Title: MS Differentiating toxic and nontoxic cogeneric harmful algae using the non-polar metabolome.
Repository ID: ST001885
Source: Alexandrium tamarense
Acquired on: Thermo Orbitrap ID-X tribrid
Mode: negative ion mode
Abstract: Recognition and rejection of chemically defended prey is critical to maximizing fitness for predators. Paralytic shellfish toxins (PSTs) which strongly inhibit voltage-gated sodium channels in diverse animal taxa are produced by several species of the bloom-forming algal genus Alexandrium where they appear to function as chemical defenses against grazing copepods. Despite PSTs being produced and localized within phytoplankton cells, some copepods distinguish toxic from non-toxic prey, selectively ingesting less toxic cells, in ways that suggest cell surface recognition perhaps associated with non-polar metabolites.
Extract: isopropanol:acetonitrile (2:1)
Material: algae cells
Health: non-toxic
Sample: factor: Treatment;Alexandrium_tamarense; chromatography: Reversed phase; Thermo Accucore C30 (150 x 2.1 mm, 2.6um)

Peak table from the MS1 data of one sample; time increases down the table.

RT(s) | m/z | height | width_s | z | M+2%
186 | 681.514 | 8.6e4 | 6 | - | -
186 | 1016.551 | 8.5e4 | 5 | 1 | -
186 | 867.507 | 8.0e4 | 5 | - | -
186 | 848.504 | 7.8e4 | 4 | - | -
186 | 663.448 | 7.7e4 | 8 | - | -
187 | 760.454 | 2.8e5 | 4 | 1 | -
187 | 855.595 | 1.2e5 | 4 | 1 | -
187 | 744.460 | 1.2e5 | 4 | - | -
187 | 1003.529 | 1.1e5 | 4 | 1 | -
187 | 795.506 | 1.1e5 | 4 | 1 | -
187 | 866.556 | 1.1e5 | 3 | - | -
187 | 973.511 | 9.9e4 | 4 | - | -
187 | 941.505 | 8.2e4 | 3 | 1 | -
187 | 1708.172 | 7.7e4 | 2 | 1 | -
187 | 723.459 | 7.5e4 | 2 | - | -
187 | 834.607 | 7.1e4 | 3 | - | -
187 | 987.534 | 2.2e5 | 4 | 1 | -
187 | 283.265 | 2.2e5 | 4 | - | -
187 | 1253.773 | 2.1e5 | 3 | 1 | 37
187 | 897.642 | 1.6e5 | 4 | 1 | -
187 | 896.517 | 1.6e5 | 4 | 1 | -
187 | 669.404 | 1.2e5 | 4 | - | -
187 | 750.514 | 9.5e4 | 4 | - | -
187 | 979.544 | 7.9e4 | 5 | - | -
187 | 471.400 | 7.3e4 | 4 | - | -
187 | 479.091 | 7.1e4 | 7 | - | -
188 | 739.454 | 2.7e5 | 4 | 1 | -
188 | 696.542 | 2.5e5 | 5 | - | -
188 | 969.524 | 1.6e5 | 4 | 1 | -
188 | 700.492 | 1.3e5 | 5 | - | -
188 | 655.421 | 7.1e4 | 3 | - | -
188 | 336.993 | 7.1e4 | 21 | - | -
188 | 944.572 | 1.5e5 | 7 | - | -
188 | 1663.095 | 1.2e5 | 2 | 1 | -
188 | 869.505 | 8.0e4 | 5 | - | -
188 | 991.502 | 7.4e4 | 3 | - | -
190 | 1559.981 | 4.0e5 | 3 | 1 | 34
190 | 768.527 | 1.8e5 | 4 | 1 | -
190 | 741.471 | 1.4e5 | 6 | - | -
190 | 1595.054 | 1.4e5 | 3 | 1 | -
190 | 1131.667 | 1.4e5 | 4 | 1 | -
190 | 697.545 | 1.2e5 | 6 | - | -
190 | 483.009 | 8.9e4 | 14 | - | -
190 | 920.647 | 7.4e4 | 3 | - | -
190 | 933.498 | 7.4e4 | 3 | - | -
190 | 597.017 | 7.1e4 | 23 | - | -
190 | 693.418 | 3.0e5 | 3 | - | -
190 | 649.411 | 2.2e5 | 2 | 1 | -
190 | 789.495 | 2.0e5 | 6 | - | -
190 | 615.462 | 1.8e5 | 4 | - | -
190 | 741.495 | 1.6e5 | 4 | 1 | -
190 | 231.932 | 1.5e5 | 3 | - | -
190 | 409.311 | 1.5e5 | 4 | - | -
190 | 1055.595 | 1.4e5 | 6 | 1 | -
190 | 770.468 | 9.4e4 | 4 | - | -
190 | 728.459 | 8.1e4 | 2 | - | -
190 | 985.519 | 7.3e4 | 4 | 1 | -
190 | 285.001 | 7.2e4 | 2 | - | -
191 | 831.455 | 3.9e5 | 3 | 1 | -
191 | 879.503 | 3.2e5 | 3 | 1 | 19
191 | 1527.943 | 2.7e5 | 2 | 1 | 40
191 | 950.529 | 2.4e5 | 3 | 1 | -
191 | 790.486 | 1.1e5 | 4 | - | -
191 | 595.411 | 1.0e5 | 6 | 1 | -
191 | 665.463 | 8.0e4 | 6 | - | -
191 | 497.025 | 7.3e4 | 32 | - | -
191 | 1535.981 | 4.1e5 | 2 | 1 | 35
191 | 839.564 | 3.3e5 | 7 | 1 | -
191 | 911.586 | 2.7e5 | 4 | 1 | 25
191 | 978.632 | 8.3e4 | 3 | - | -
191 | 692.422 | 7.7e4 | 3 | - | -
191 | 433.012 | 7.3e4 | 18 | - | -
192 | 1143.633 | 4.1e5 | 4 | 1 | 23
192 | 666.495 | 2.7e5 | 3 | 1 | -
192 | 807.483 | 2.7e5 | 3 | 1 | 30
192 | 769.464 | 2.2e5 | 4 | - | -
192 | 931.489 | 1.6e5 | 2 | 1 | -
192 | 858.574 | 1.3e5 | 4 | 1 | -
192 | 1590.024 | 1.2e5 | 2 | - | -
192 | 485.433 | 1.1e5 | 4 | - | -
192 | 887.532 | 9.1e4 | 2 | - | -
192 | 877.216 | 2.8e5 | 4 | 1 | 41
192 | 1635.064 | 2.2e5 | 4 | 1 | 64
192 | 711.505 | 1.1e5 | 6 | 1 | -
192 | 717.495 | 1.0e5 | 12 | 1 | -
193 | 1689.109 | 3.7e5 | 3 | 1 | 70
193 | 869.611 | 9.6e4 | 4 | 1 | -
193 | 1065.272 | 9.3e4 | 4 | - | -
193 | 173.436 | 9.0e4 | 8 | - | -
193 | 832.513 | 7.3e4 | 3 | 1 | -
194 | 906.567 | 3.3e5 | 4 | 1 | 33
194 | 788.486 | 2.6e5 | 4 | - | -
194 | 1709.115 | 1.1e5 | 2 | 1 | 74
194 | 1856.179 | 8.3e4 | 3 | 1 | 61
194 | 856.565 | 8.2e4 | 5 | - | -
195 | 459.327 | 1.1e5 | 3 | - | -
195 | 213.015 | 7.5e4 | 4 | - | -
195 | 505.333 | 7.4e4 | 3 | - | -
196 | 818.496 | 1.4e5 | 5 | 1 | -
196 | 1034.525 | 1.3e5 | 3 | 1 | -
